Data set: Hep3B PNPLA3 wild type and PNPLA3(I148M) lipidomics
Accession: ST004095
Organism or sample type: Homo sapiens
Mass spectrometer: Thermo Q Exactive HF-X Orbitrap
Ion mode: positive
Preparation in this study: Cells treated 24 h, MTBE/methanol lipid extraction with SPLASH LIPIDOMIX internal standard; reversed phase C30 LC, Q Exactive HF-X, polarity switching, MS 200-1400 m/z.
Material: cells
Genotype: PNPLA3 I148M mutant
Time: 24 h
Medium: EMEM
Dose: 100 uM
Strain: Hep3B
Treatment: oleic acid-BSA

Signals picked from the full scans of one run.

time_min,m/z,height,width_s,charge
14.35,852.5879,3.3e6,16,-
14.35,788.7254,2.3e6,13,1
14.35,579.5340,2.0e6,7,-
14.35,788.7499,1.4e6,12,-
14.35,339.2889,1.1e6,15,-
14.35,1455.1304,9.0e5,6,1
14.35,759.6719,8.6e5,6,-
14.35,1594.1779,7.8e5,5,-
14.37,1602.2409,4.9e6,13,-
14.37,833.6507,4.3e6,29,-
14.37,214.3610,2.1e6,13,-
14.37,814.7453,1.9e6,8,-
14.37,667.5261,1.2e6,6,-
14.37,645.5447,1.1e6,7,-
14.37,598.5396,9.1e5,4,-
14.37,814.2037,8.7e5,7,-
14.37,1574.2059,7.3e5,10,-
14.37,302.7884,7.2e5,9,-
14.37,203.9098,5.5e5,10,-
14.38,662.5713,4.7e6,8,1
14.38,1628.2550,2.2e6,11,1
14.38,1551.2088,2.1e6,13,-
14.38,756.6336,1.6e6,5,1
14.38,302.7921,8.9e5,27,-
14.40,794.5665,6.0e6,9,1
14.40,1586.2084,5.4e6,7,1
14.40,795.1293,3.2e6,18,-
14.40,782.1803,2.9e6,18,-
14.40,821.4698,2.9e6,12,-
14.40,807.8741,2.6e6,12,-
14.40,762.6355,2.0e6,16,1
14.40,853.5892,1.4e6,27,-
14.40,822.4854,1.4e6,11,-
14.40,808.8673,1.4e6,12,-
14.40,1582.1723,1.1e6,13,1
14.40,756.4801,9.3e5,11,-
14.40,203.9053,8.0e5,10,-
14.40,818.4692,5.7e5,8,-
14.40,200.3644,5.6e5,21,-
14.41,1603.2446,5.1e6,12,1
14.41,1544.1629,4.8e6,5,1
14.41,834.6529,2.1e6,27,1
14.41,778.8995,1.3e6,5,-
14.41,766.3438,1.2e6,8,-
14.41,203.6541,1.0e6,18,-
14.41,734.6020,8.5e5,6,-
14.46,1518.1465,7.8e6,7,1
14.46,746.6311,3.3e6,7,-
14.46,746.6473,2.7e6,10,-
14.46,789.0134,9.6e5,10,-
14.47,818.5906,4.0e6,30,1
14.47,214.3579,2.0e6,13,-
14.47,783.1706,1.7e6,13,-
14.47,796.1457,1.5e6,14,-
14.47,203.6595,9.0e5,22,-
14.49,814.5405,3.2e6,19,-
14.49,808.6653,2.8e6,7,1
14.49,752.5688,2.4e6,5,-
14.49,789.5337,2.1e6,15,-
14.49,740.6403,2.0e6,5,-
14.49,846.6114,1.8e6,15,-
14.49,814.5614,1.6e6,15,-
14.49,789.5503,1.4e6,14,-
14.49,1556.1592,1.2e6,14,1
14.49,1515.1165,1.2e6,6,1
14.49,624.5549,8.2e5,6,-
14.50,1508.1592,1.9e6,14,1
14.50,741.6338,9.7e5,3,-
14.50,1584.1842,5.7e5,7,-
14.52,1591.1722,1.1e6,8,-
14.52,744.5539,9.8e5,29,-
14.52,830.6474,6.8e5,11,-
14.53,1337.8662,7.3e6,8,1
14.53,778.5756,1.4e6,12,-
14.53,1568.1663,1.3e6,9,1
14.53,659.5969,1.2e6,14,-
14.55,1354.8926,4.2e6,6,1
14.55,1359.8475,3.2e6,7,1
14.55,772.6169,1.1e6,11,1
14.55,1610.2075,1.0e6,7,1
14.55,681.5812,9.0e5,8,-
14.55,813.1164,7.9e5,17,-
14.55,759.6760,5.7e5,10,-
14.56,859.6716,8.3e5,16,-
14.56,716.5522,7.7e5,88,-
14.56,788.2067,7.5e5,6,-
14.56,659.5126,6.4e5,36,-
14.56,834.6074,6.3e5,5,-
14.58,788.2201,9.2e5,11,-
14.58,824.1072,7.9e5,10,-
14.58,835.6575,7.8e5,12,-
14.58,660.5996,6.9e5,8,-
14.59,1150.7819,4.7e6,6,1
14.59,904.6015,6.4e5,14,-
14.59,788.4564,6.1e5,9,-
14.59,872.5674,5.9e5,14,-
14.61,795.1219,1.6e6,5,-
14.61,892.6052,7.1e5,11,-
14.61,1172.7629,6.2e5,6,-
14.62,848.6158,4.7e6,8,1
14.62,858.6687,1.6e6,15,-
14.62,706.5379,9.0e5,11,-
14.62,854.5916,6.9e5,10,-
14.62,828.5752,6.7e5,12,-
14.64,878.5860,1.1e6,15,1
14.65,753.6126,1.1e6,42,-
14.65,860.2523,7.8e5,11,1
14.65,811.0996,7.3e5,11,-
14.65,789.0297,6.0e5,9,-
14.65,585.4763,5.2e5,25,-
14.67,565.5662,6.8e6,20,1
14.67,820.5910,9.2e5,19,-
14.67,859.2515,7.5e5,12,-
14.67,766.5738,6.7e5,7,-
14.67,866.5871,6.6e5,11,-
14.67,800.1081,6.3e5,7,-
14.69,782.5669,1.9e6,35,-
14.69,587.5483,1.5e6,13,-
14.69,655.5651,7.1e5,7,1
14.69,645.5451,6.8e5,6,-
14.69,891.6654,5.2e5,14,-
14.71,807.6348,3.2e6,12,1
14.71,662.5715,2.5e6,8,1
14.71,782.6529,1.2e6,6,1
14.71,683.5005,9.7e5,9,1
14.71,804.6345,8.9e5,6,-
14.71,1120.7725,7.0e5,6,1
14.71,1585.1963,5.7e5,6,-
14.71,791.5609,5.4e5,15,-
14.72,946.5723,6.8e5,14,-
14.72,609.6039,5.5e5,15,-
14.74,667.5272,1.6e6,11,1
14.74,1328.8782,1.5e6,7,1
14.74,588.5518,5.9e5,20,-
14.75,1311.8512,2.8e6,7,1
14.75,1333.8323,1.2e6,6,1
14.75,809.5873,1.0e6,30,-
14.75,783.5715,8.9e5,32,-
14.75,1481.1519,7.4e5,5,1
14.77,688.5872,7.3e6,6,1
14.77,693.5427,4.7e6,6,1
14.77,712.5868,2.0e6,6,1
14.77,862.6291,7.3e5,22,-
14.77,339.2892,7.2e5,8,-
14.77,1251.8296,5.6e5,7,1
14.78,709.5172,2.4e6,7,1
14.78,671.5607,1.2e6,6,1
14.78,717.5432,9.7e5,6,-
14.78,718.5411,8.0e5,10,-
14.80,840.6469,7.9e6,23,1
14.80,729.6608,2.0e6,30,-
14.80,839.6344,1.7e6,19,-
14.80,989.7329,6.3e5,11,-
14.84,988.7299,9.7e5,11,-
14.84,725.6871,6.8e5,33,1
14.86,686.5734,3.3e6,6,1
14.86,271.1515,7.3e5,24,-
14.88,691.5273,3.0e6,6,1
14.88,707.4987,1.5e6,7,1
14.88,730.6601,8.3e5,26,-
14.89,776.6156,2.3e6,26,-
14.89,1005.8561,1.2e6,27,-
14.89,1027.9129,1.1e6,28,1
14.89,480.5141,6.6e5,9,1
14.89,341.3051,5.9e5,8,-
14.91,746.6601,1.8e6,25,-
14.91,734.6058,8.5e5,25,-
14.91,760.6188,6.7e5,20,-
14.93,723.6016,4.0e6,27,1
14.93,1175.8134,8.3e5,11,1
14.93,780.5906,7.2e5,9,-
14.93,654.5795,6.4e5,6,-
14.93,632.5978,6.3e5,6,-
14.93,234.0973,5.6e5,7,-
14.95,1151.8142,6.4e6,6,1
14.95,1156.7696,5.0e6,7,1
14.95,1116.7771,1.7e6,6,1
14.95,1006.8606,8.6e5,27,-
14.97,630.6182,2.0e6,7,1
14.97,777.6195,9.7e5,20,1
14.98,693.5429,8.0e6,6,1
14.98,709.5171,3.2e6,6,1
14.98,761.6512,2.8e6,17,1
14.98,707.6053,2.0e6,30,1
14.98,671.5609,1.7e6,6,1
14.98,831.6946,1.4e6,13,1
14.98,648.6278,6.5e5,8,-
14.98,725.6081,6.4e5,18,-
15.03,796.6663,8.1e5,6,1
15.03,1416.1274,6.5e5,5,1
15.04,745.6562,4.0e6,26,-
15.04,697.5765,3.6e6,6,1
15.04,741.6137,2.4e6,5,1
15.04,415.3203,1.2e6,8,-
15.04,828.6912,1.1e6,8,-
15.04,794.5678,9.1e5,7,-
15.06,735.5325,5.7e6,6,1
15.06,822.6362,2.2e6,19,1
15.06,1484.9194,1.5e6,7,1
15.06,821.6509,1.5e6,12,-
